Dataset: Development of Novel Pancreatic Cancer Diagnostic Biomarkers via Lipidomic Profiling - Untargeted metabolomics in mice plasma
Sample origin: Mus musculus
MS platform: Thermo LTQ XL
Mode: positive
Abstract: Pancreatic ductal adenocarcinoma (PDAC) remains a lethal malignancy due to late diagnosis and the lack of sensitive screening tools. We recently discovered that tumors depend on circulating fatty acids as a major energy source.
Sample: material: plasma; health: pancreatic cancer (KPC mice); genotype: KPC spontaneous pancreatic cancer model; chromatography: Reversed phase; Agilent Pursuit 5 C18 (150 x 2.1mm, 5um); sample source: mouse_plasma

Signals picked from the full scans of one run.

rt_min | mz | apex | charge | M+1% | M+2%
10.06 | 537.577 | 2.0e6 | - | - | -
10.11 | 601.546 | 1.3e6 | - | - | -
10.19 | 259.204 | 1.2e6 | - | - | -
10.29 | 259.189 | 1.1e6 | - | - | -
10.43 | 279.158 | 1.5e6 | - | - | -
10.45 | 104.106 | 7.3e5 | - | - | -
10.49 | 259.271 | 1.2e6 | - | - | -
10.58 | 259.189 | 1.2e6 | - | - | -
10.62 | 149.022 | 1.2e6 | - | - | -
10.65 | 259.201 | 1.3e6 | - | - | -
10.65 | 391.282 | 9.6e5 | - | - | -
10.65 | 259.281 | 8.7e5 | - | - | -
10.71 | 393.296 | 5.9e5 | - | - | -
10.75 | 383.814 | 1.0e6 | - | - | -
10.80 | 578.620 | 6.2e5 | - | - | -
11.15 | 461.354 | 6.3e5 | - | - | -
11.15 | 115.014 | 5.1e5 | - | - | -
11.29 | 115.014 | 5.3e5 | - | - | -
11.66 | 369.350 | 1.3e6 | - | - | -
11.66 | 719.571 | 9.0e5 | - | - | -
11.80 | 629.577 | 1.2e6 | - | - | -
11.87 | 115.014 | 5.3e5 | - | - | -
12.04 | 522.558 | 9.2e5 | - | - | -
12.32 | 282.174 | 4.7e5 | - | - | -
12.49 | 393.296 | 6.9e5 | - | - | -
12.55 | 365.301 | 9.3e5 | - | - | -
12.69 | 606.651 | 4.9e5 | - | - | -
12.82 | 282.174 | 5.5e5 | - | - | -
12.89 | 414.267 | 4.6e5 | - | - | -
12.92 | 79.075 | 5.1e5 | - | - | -
13.01 | 115.014 | 6.7e5 | - | - | -
13.42 | 533.524 | 8.1e6 | 1 | 34 | -
13.51 | 695.571 | 4.4e6 | - | - | -
13.51 | 370.353 | 1.5e6 | - | - | -
13.57 | 369.350 | 5.4e6 | - | - | -
13.57 | 696.574 | 2.0e6 | - | - | -
14.12 | 282.174 | 5.1e5 | - | - | -
14.20 | 83.046 | 5.4e5 | - | - | -
14.29 | 171.098 | 5.1e5 | - | - | -
14.40 | 226.950 | 7.3e5 | - | - | -
14.41 | 281.171 | 3.8e6 | - | - | -
14.41 | 83.046 | 7.3e5 | - | - | -
14.65 | 83.046 | 6.1e5 | - | - | -
14.66 | 414.267 | 5.1e5 | - | - | -
14.80 | 83.046 | 6.5e5 | - | - | -
14.80 | 158.963 | 5.4e5 | - | - | -
14.80 | 171.098 | 5.3e5 | - | - | -
14.81 | 309.202 | 1.0e6 | - | - | -
14.81 | 414.267 | 5.2e5 | - | - | -
14.87 | 79.075 | 4.6e5 | - | - | -
14.89 | 365.301 | 9.9e5 | - | - | -
14.92 | 282.174 | 5.6e5 | - | - | -
14.98 | 302.143 | 1.4e6 | - | - | -
15.02 | 393.296 | 7.2e5 | - | - | -
15.05 | 301.140 | 8.0e6 | - | - | -
15.06 | 259.189 | 1.4e6 | - | - | -
15.19 | 413.264 | 2.2e6 | - | - | -
15.29 | 83.046 | 6.5e5 | - | - | -
15.56 | 209.051 | 1.2e6 | - | - | -
15.76 | 393.295 | 5.8e5 | - | - | -
15.77 | 369.349 | 5.2e6 | 1 | 27 | -
15.77 | 671.570 | 4.5e6 | 1 | 49 | -
15.93 | 561.555 | 1.7e6 | - | - | -
16.14 | 143.045 | 1.2e6 | - | - | -
16.32 | 282.174 | 5.6e5 | - | - | -
16.84 | 115.014 | 7.1e5 | - | - | -
16.95 | 393.296 | 6.8e5 | - | - | -
16.96 | 171.098 | 5.5e5 | - | - | -
17.08 | 414.267 | 4.8e5 | - | - | -
17.09 | 185.092 | 1.4e6 | - | - | -
17.30 | 195.035 | 7.8e5 | - | - | -
17.36 | 466.532 | 5.9e5 | - | - | -
17.43 | 179.063 | 3.6e5 | - | - | -
17.54 | 134.117 | 4.9e5 | - | - | -
17.55 | 83.046 | 9.8e5 | - | - | -
17.57 | 226.950 | 3.3e6 | - | - | -
17.57 | 158.963 | 2.3e6 | - | - | -
17.57 | 90.976 | 1.1e6 | - | - | -
17.57 | 118.122 | 4.4e5 | - | - | -
17.58 | 294.937 | 6.1e5 | - | - | -
17.58 | 362.925 | 5.1e5 | - | - | -
17.64 | 288.921 | 4.6e5 | - | - | -
17.65 | 220.933 | 5.9e5 | - | - | -
17.69 | 152.946 | 6.1e5 | - | - | -
17.74 | 145.016 | 6.8e6 | - | - | -
17.74 | 161.065 | 9.2e5 | - | - | -
17.74 | 129.039 | 8.7e5 | - | - | -
17.74 | 163.027 | 4.7e5 | - | - | -
17.75 | 205.074 | 6.2e6 | 1 | 8 | -
17.75 | 189.096 | 3.8e6 | 1 | 10 | -
17.75 | 177.042 | 8.0e5 | - | - | -
17.75 | 191.022 | 7.3e5 | - | - | -
17.75 | 274.974 | 5.2e5 | - | - | -
17.75 | 191.072 | 5.2e5 | - | - | -
17.81 | 143.045 | 3.4e5 | - | - | -
17.82 | 185.092 | 4.1e5 | - | - | -
18.16 | 115.359 | 2.6e5 | - | - | -
18.33 | 171.098 | 2.7e5 | - | - | -
18.43 | 177.042 | 2.5e5 | - | - | -
18.62 | 115.369 | 2.6e5 | - | - | -
18.63 | 149.022 | 5.1e5 | - | - | -
18.70 | 115.363 | 3.7e5 | - | - | -
18.77 | 171.098 | 2.7e5 | - | - | -
18.84 | 115.357 | 3.9e5 | - | - | -
18.84 | 145.998 | 3.3e5 | - | - | -
18.86 | 149.036 | 4.6e5 | - | - | -
18.97 | 149.022 | 4.5e5 | - | - | -
18.97 | 191.021 | 2.3e5 | - | - | -
19.04 | 149.035 | 5.0e5 | - | - | -
19.04 | 115.350 | 2.8e5 | - | - | -
19.09 | 115.345 | 3.5e5 | - | - | -
19.23 | 149.035 | 5.3e5 | - | - | -
19.23 | 115.357 | 2.8e5 | - | - | -
19.33 | 115.350 | 2.9e5 | - | - | -
19.34 | 149.034 | 5.0e5 | - | - | -
19.40 | 152.946 | 3.0e5 | - | - | -
19.52 | 115.345 | 3.6e5 | - | - | -
19.52 | 195.035 | 3.2e5 | - | - | -
19.63 | 115.347 | 3.5e5 | - | - | -
19.67 | 171.098 | 2.9e5 | - | - | -
19.72 | 115.341 | 3.4e5 | - | - | -
19.90 | 115.355 | 3.9e5 | - | - | -
